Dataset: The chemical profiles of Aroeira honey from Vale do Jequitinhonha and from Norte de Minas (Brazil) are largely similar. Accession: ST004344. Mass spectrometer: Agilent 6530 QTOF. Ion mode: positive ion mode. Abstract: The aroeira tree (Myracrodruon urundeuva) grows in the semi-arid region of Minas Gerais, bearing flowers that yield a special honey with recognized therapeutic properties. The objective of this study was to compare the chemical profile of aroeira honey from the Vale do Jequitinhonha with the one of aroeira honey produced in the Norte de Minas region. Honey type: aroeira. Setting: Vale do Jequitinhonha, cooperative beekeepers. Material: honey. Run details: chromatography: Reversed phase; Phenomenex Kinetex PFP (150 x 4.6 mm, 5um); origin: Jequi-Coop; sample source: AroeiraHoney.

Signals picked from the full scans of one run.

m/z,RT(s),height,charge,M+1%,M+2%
283.143,691,4.1e3,-,-,-
110.070,691,1.2e3,-,-,-
384.202,691,4.0e3,-,-,-
136.074,691,2.1e3,-,-,-
163.075,691,2.0e3,-,-,-
172.038,691,1.8e3,-,-,-
149.090,691,1.5e3,-,-,-
392.185,691,1.1e3,-,-,-
171.148,692,2.7e3,-,-,-
309.123,692,2.3e3,-,-,-
244.941,692,1.9e3,-,-,-
227.127,692,1.6e3,-,-,-
136.112,692,1.6e3,-,-,-
397.135,692,1.2e3,-,-,-
201.123,692,1.2e3,-,-,-
127.073,692,1.0e3,-,-,-
410.177,692,1.0e3,-,-,-
268.131,692,3.4e3,-,-,-
235.092,692,2.1e3,-,-,-
296.126,692,1.2e3,-,-,-
194.073,692,1.1e3,-,-,-
381.187,692,1.1e3,-,-,-
279.121,692,9.9e2,-,-,-
279.087,693,1.8e3,-,-,-
317.119,693,1.5e3,-,-,-
195.100,693,1.5e3,-,-,-
441.298,693,1.5e3,-,-,-
297.128,693,1.0e3,-,-,-
435.150,693,1.0e3,-,-,-
249.040,693,3.7e3,-,-,-
252.107,693,2.1e3,-,-,-
265.100,693,1.9e3,-,-,-
455.179,693,1.8e3,-,-,-
280.131,693,1.5e3,-,-,-
477.165,693,1.3e3,-,-,-
167.106,693,1.3e3,-,-,-
423.105,693,1.2e3,-,-,-
240.138,694,3.4e3,-,-,-
135.080,694,2.4e3,-,-,-
282.111,694,2.3e3,-,-,-
459.129,694,2.0e3,-,-,-
641.215,694,1.8e3,-,-,-
389.112,694,1.8e3,-,-,-
309.084,694,1.5e3,-,-,-
303.141,694,1.5e3,-,-,-
111.090,694,1.5e3,-,-,-
419.158,694,1.4e3,-,-,-
443.159,694,1.4e3,-,-,-
475.097,694,1.3e3,-,-,-
513.141,694,1.3e3,-,-,-
143.106,694,1.2e3,-,-,-
217.101,694,1.2e3,-,-,-
339.226,694,1.2e3,-,-,-
225.145,694,9.9e2,-,-,-
365.147,694,9.9e2,-,-,-
603.268,694,4.1e3,1,36,-
212.091,694,2.8e3,-,-,-
171.100,694,2.4e3,-,-,-
157.121,694,2.4e3,-,-,-
315.155,694,2.3e3,-,-,-
387.186,694,2.3e3,-,-,-
407.121,694,2.2e3,-,-,-
213.077,694,1.8e3,-,-,-
279.155,694,1.5e3,-,-,-
481.107,694,1.4e3,-,-,-
353.302,694,1.4e3,-,-,-
389.183,694,1.3e3,-,-,-
195.069,694,1.3e3,-,-,-
251.125,694,1.3e3,-,-,-
284.055,694,1.1e3,-,-,-
281.133,694,1.1e3,-,-,-
611.259,694,1.1e3,-,-,-
255.117,694,1.1e3,-,-,-
251.092,694,1.1e3,-,-,-
609.260,695,2.2e3,-,-,-
153.090,695,2.0e3,-,-,-
231.051,695,1.6e3,-,-,-
365.108,695,1.4e3,-,-,-
112.955,695,1.4e3,-,-,-
465.140,695,1.3e3,-,-,-
363.117,695,1.2e3,-,-,-
253.108,695,1.2e3,-,-,-
277.098,695,1.0e3,-,-,-
301.212,695,4.0e3,1,27,-
153.021,695,2.1e3,-,-,-
325.036,695,2.0e3,-,-,-
395.202,695,1.9e3,-,-,-
563.289,695,1.9e3,1,46,-
641.331,695,1.6e3,-,-,-
547.313,695,1.6e3,-,-,-
321.126,695,1.1e3,-,-,-
374.252,696,3.2e3,-,-,-
281.099,696,2.5e3,-,-,-
641.337,696,2.0e3,-,-,-
505.210,696,1.9e3,-,-,-
563.285,696,1.6e3,-,-,-
419.191,696,1.0e3,-,-,-
241.121,696,3.3e3,-,-,-
257.131,696,3.0e3,-,-,-
325.116,696,1.3e3,-,-,-
391.144,696,1.1e3,-,-,-
229.140,697,2.6e3,-,-,-
271.110,697,1.3e3,-,-,-
177.054,697,9.8e2,-,-,-
129.102,697,1.9e3,-,-,-
111.043,697,1.5e3,-,-,-
322.105,697,1.1e3,-,-,-
269.100,698,1.5e3,-,-,-
271.116,698,1.3e3,-,-,-
134.892,698,1.0e3,-,-,-
261.043,698,1.0e3,-,-,-
167.033,698,9.8e2,-,-,-
186.149,698,1.3e3,-,-,-
384.196,698,1.3e3,-,-,-
207.030,698,1.1e3,-,-,-
347.194,698,1.0e3,-,-,-
368.067,698,1.0e3,-,-,-
223.130,699,3.5e3,-,-,-
195.093,699,2.1e3,-,-,-
209.114,699,1.6e3,-,-,-
281.096,699,1.2e3,-,-,-
181.054,699,2.1e3,-,-,-
137.095,699,1.2e3,-,-,-
227.124,700,4.0e3,-,-,-
337.118,700,2.4e3,-,-,-
217.080,700,1.9e3,-,-,-
349.098,700,1.3e3,-,-,-
317.151,700,1.2e3,-,-,-
137.963,700,1.1e3,-,-,-
449.794,700,1.3e3,-,-,-
450.214,701,2.1e3,-,-,-
286.140,701,1.7e3,-,-,-
432.190,701,1.4e3,-,-,-
532.297,701,1.3e3,-,-,-
240.135,701,1.1e3,-,-,-
207.101,701,1.0e3,-,-,-
449.789,701,2.3e3,-,-,-
273.168,701,1.8e3,-,-,-
289.128,701,1.2e3,-,-,-
245.075,701,1.1e3,-,-,-
406.216,702,3.5e3,2,45,-
373.182,702,2.4e3,-,-,-
213.079,702,1.3e3,-,-,-
353.098,702,1.2e3,-,-,-
126.967,702,1.1e3,-,-,-
162.110,702,1.1e3,-,-,-
179.142,702,9.8e2,-,-,-
318.123,702,1.9e3,-,-,-
163.119,702,1.0e3,-,-,-
239.086,702,1.0e3,-,-,-
410.151,703,3.4e3,-,-,-
277.134,703,2.3e3,-,-,-
165.091,703,1.0e3,-,-,-
257.135,703,1.2e3,-,-,-
249.108,703,1.1e3,-,-,-
333.155,704,3.4e3,-,-,-
130.065,704,2.5e3,-,-,-
217.101,704,1.8e3,-,-,-
151.074,704,9.9e2,-,-,-
142.122,705,1.6e3,-,-,-
331.172,705,1.5e3,-,-,-
307.111,705,1.4e3,-,-,-
365.109,705,1.3e3,-,-,-
121.064,705,2.9e3,-,-,-
239.125,705,1.3e3,-,-,-
123.043,705,1.2e3,-,-,-
255.116,706,1.3e3,-,-,-
211.082,706,2.8e3,-,-,-
371.065,706,1.8e3,-,-,-
399.175,706,1.5e3,-,-,-
349.117,706,1.4e3,-,-,-
158.060,706,1.3e3,-,-,-
344.145,706,1.2e3,-,-,-
469.154,707,2.9e3,-,-,-
232.028,707,2.5e3,-,-,-
233.072,707,1.7e3,-,-,-
235.060,707,1.7e3,-,-,-
193.069,707,1.5e3,-,-,-
218.050,707,1.4e3,-,-,-
194.991,707,1.3e3,-,-,-
359.019,707,1.3e3,-,-,-
289.126,707,1.3e3,-,-,-
415.163,707,1.2e3,-,-,-
354.174,707,1.1e3,-,-,-
632.257,707,1.0e3,-,-,-
309.130,707,4.1e3,-,-,-
495.094,707,4.0e3,1,35,-
379.107,707,2.8e3,1,33,-
262.238,707,2.7e3,-,-,-
363.122,707,2.5e3,-,-,-
175.023,707,2.3e3,-,-,-
217.053,707,2.3e3,-,-,-
365.113,707,2.1e3,-,-,-
221.029,707,2.1e3,-,-,-
235.064,707,2.0e3,-,-,-
288.979,707,2.0e3,-,-,-
245.076,707,1.7e3,-,-,-
479.119,707,1.5e3,-,-,-
289.154,707,1.4e3,-,-,-
453.174,707,1.3e3,-,-,-
149.096,707,1.3e3,-,-,-
133.049,707,1.3e3,-,-,-
136.076,707,1.2e3,-,-,-
270.118,707,1.1e3,-,-,-
105.043,707,1.1e3,-,-,-
263.238,707,1.1e3,-,-,-
151.113,707,1.1e3,-,-,-
248.958,707,1.1e3,-,-,-
364.126,707,1.1e3,-,-,-
261.041,707,1.0e3,-,-,-
323.140,707,9.8e2,-,-,-
358.127,707,9.8e2,-,-,-
237.108,708,3.3e3,-,-,-
107.049,708,3.2e3,-,-,-
321.124,708,2.8e3,-,-,-
194.973,708,2.3e3,-,-,-
305.067,708,1.9e3,-,-,-
365.030,708,1.5e3,-,-,-
143.061,708,1.4e3,-,-,-
384.074,708,1.1e3,-,-,-
179.107,708,1.1e3,-,-,-
386.112,708,1.1e3,-,-,-
235.131,708,1.1e3,-,-,-
376.202,708,1.1e3,-,-,-
277.096,708,1.1e3,-,-,-
289.101,708,2.8e3,-,-,-
253.105,708,2.1e3,-,-,-
137.097,708,1.5e3,-,-,-
150.125,708,1.4e3,-,-,-
325.118,708,1.4e3,-,-,-
197.117,708,1.2e3,-,-,-
376.270,708,1.2e3,-,-,-
943.991,708,1.1e3,-,-,-
291.194,709,3.4e3,1,25,-
191.105,709,3.2e3,-,-,-
316.117,709,2.1e3,-,-,-
111.043,709,1.9e3,-,-,-
385.115,709,1.5e3,-,-,-
355.170,709,1.4e3,-,-,-
361.214,709,1.3e3,-,-,-
382.147,709,1.2e3,-,-,-
441.296,709,1.1e3,-,-,-
251.128,709,1.1e3,-,-,-
351.135,709,1.1e3,-,-,-
209.116,709,4.1e3,-,-,-
181.121,709,3.2e3,-,-,-
315.108,709,2.1e3,-,-,-
198.147,709,2.0e3,-,-,-
121.099,709,1.8e3,-,-,-
348.086,709,1.8e3,-,-,-
281.045,709,1.5e3,-,-,-
265.023,709,1.5e3,-,-,-
210.148,709,1.4e3,-,-,-
303.145,709,1.4e3,-,-,-
185.119,709,1.2e3,-,-,-
425.172,709,1.2e3,-,-,-
228.157,709,1.1e3,-,-,-
109.028,709,1.0e3,-,-,-
246.206,710,2.7e3,-,-,-
923.013,710,2.7e3,-,-,-
210.123,710,2.3e3,-,-,-
153.128,710,2.0e3,-,-,-
110.068,710,2.0e3,-,-,-
161.059,710,1.3e3,-,-,-
428.226,710,2.7e3,-,-,-
243.157,710,1.8e3,-,-,-
282.111,710,1.8e3,-,-,-
163.113,710,1.7e3,-,-,-
136.019,710,1.5e3,-,-,-
144.101,710,1.4e3,-,-,-
223.063,710,1.3e3,-,-,-
373.174,710,1.1e3,-,-,-
299.095,710,1.1e3,-,-,-
417.197,710,1.1e3,-,-,-
264.101,711,3.8e3,-,-,-
149.094,711,1.8e3,-,-,-
289.099,711,1.7e3,-,-,-
454.202,711,1.5e3,-,-,-
116.929,711,1.2e3,-,-,-
263.123,711,1.1e3,-,-,-
428.231,711,3.0e3,2,39,-
412.176,711,1.5e3,-,-,-
249.043,711,1.3e3,-,-,-
116.975,711,1.3e3,-,-,-
255.121,711,1.2e3,-,-,-
287.146,711,1.2e3,-,-,-
162.112,711,1.1e3,-,-,-
379.279,711,1.1e3,-,-,-
275.116,711,1.0e3,-,-,-
369.062,712,2.1e3,-,-,-
136.110,712,1.7e3,-,-,-
297.239,712,1.6e3,-,-,-
279.156,712,1.6e3,-,-,-
233.076,712,1.0e3,-,-,-
253.138,712,3.8e3,-,-,-
581.279,712,3.5e3,-,-,-
445.795,712,2.5e3,-,-,-
151.075,712,1.5e3,-,-,-
576.320,712,1.1e3,-,-,-
270.147,712,1.1e3,-,-,-
275.121,712,1.0e3,-,-,-
253.140,713,3.8e3,-,-,-
365.110,713,2.1e3,-,-,-
108.080,713,3.2e3,-,-,-
240.942,713,2.5e3,-,-,-
279.160,713,1.2e3,-,-,-
165.052,713,1.1e3,-,-,-
217.107,713,1.0e3,-,-,-
120.951,713,1.0e3,-,-,-
213.148,714,3.4e3,-,-,-
158.153,714,3.3e3,-,-,-
193.158,714,1.7e3,-,-,-
201.016,714,1.6e3,-,-,-
255.118,714,1.3e3,-,-,-
348.087,714,2.4e3,-,-,-
201.122,714,1.7e3,-,-,-
211.083,714,1.6e3,-,-,-
133.927,714,1.6e3,-,-,-
279.064,714,1.6e3,-,-,-
269.132,714,1.2e3,-,-,-
393.144,714,1.1e3,-,-,-
363.163,714,1.0e3,-,-,-
152.982,714,1.0e3,-,-,-
116.932,714,1.0e3,-,-,-
293.128,715,3.6e3,1,29,-
337.117,715,1.6e3,-,-,-
186.147,715,1.2e3,-,-,-
233.080,715,9.8e2,-,-,-
153.090,715,1.8e3,-,-,-
233.108,715,1.8e3,-,-,-
185.115,715,1.5e3,-,-,-
441.800,715,1.5e3,-,-,-
217.103,715,1.4e3,-,-,-
267.156,715,1.3e3,-,-,-
441.172,715,1.3e3,-,-,-
289.123,715,1.2e3,-,-,-
133.048,715,1.1e3,-,-,-
307.110,715,1.1e3,-,-,-
446.796,715,1.0e3,-,-,-
216.125,715,9.8e2,-,-,-
249.109,716,3.4e3,-,-,-
455.182,716,2.7e3,1,44,-
223.094,716,1.3e3,-,-,-
243.031,716,1.2e3,-,-,-
165.090,716,1.1e3,-,-,-
447.796,716,1.1e3,-,-,-
105.033,716,1.0e3,-,-,-
309.129,716,4.2e3,-,-,-
163.074,716,3.1e3,-,-,-
119.085,716,1.5e3,-,-,-
325.150,717,4.1e3,-,-,-
181.085,717,3.2e3,-,-,-
287.126,717,2.9e3,-,-,-
247.133,717,2.7e3,-,-,-
376.196,717,2.3e3,-,-,-
279.156,717,1.6e3,-,-,-
198.125,717,9.9e2,-,-,-
315.150,717,3.2e3,-,-,-
349.095,717,3.1e3,-,-,-
305.129,717,2.7e3,-,-,-
382.174,717,2.3e3,-,-,-
348.122,717,2.1e3,-,-,-
205.121,717,1.3e3,-,-,-
315.103,717,1.1e3,-,-,-
313.175,717,1.0e3,-,-,-
336.106,717,9.9e2,-,-,-
238.086,717,9.8e2,-,-,-
121.028,718,2.6e3,-,-,-
176.987,718,1.8e3,-,-,-
251.158,718,1.5e3,-,-,-
167.034,718,1.3e3,-,-,-
291.115,718,1.1e3,-,-,-
383.176,718,1.0e3,-,-,-
367.065,719,4.3e3,1,26,-
257.116,719,2.5e3,-,-,-
120.080,719,1.8e3,-,-,-
241.088,719,1.6e3,-,-,-
245.074,719,1.3e3,-,-,-
363.110,719,1.2e3,-,-,-
477.821,719,1.1e3,-,-,-
227.124,719,9.9e2,-,-,-
450.241,719,3.2e3,-,-,-
297.109,719,2.5e3,-,-,-
212.200,719,2.4e3,-,-,-
267.116,719,2.3e3,-,-,-
352.096,719,2.0e3,-,-,-
273.167,719,1.6e3,-,-,-
365.116,719,1.5e3,-,-,-
207.102,719,1.2e3,-,-,-
116.931,719,1.1e3,-,-,-
233.073,719,1.0e3,-,-,-
313.125,720,2.8e3,-,-,-
476.211,720,1.5e3,-,-,-
146.060,720,1.4e3,-,-,-
397.138,720,1.3e3,-,-,-
243.941,720,1.1e3,-,-,-
207.030,720,1.1e3,-,-,-
335.136,720,2.9e3,-,-,-
200.105,720,1.6e3,-,-,-
428.158,720,1.3e3,-,-,-
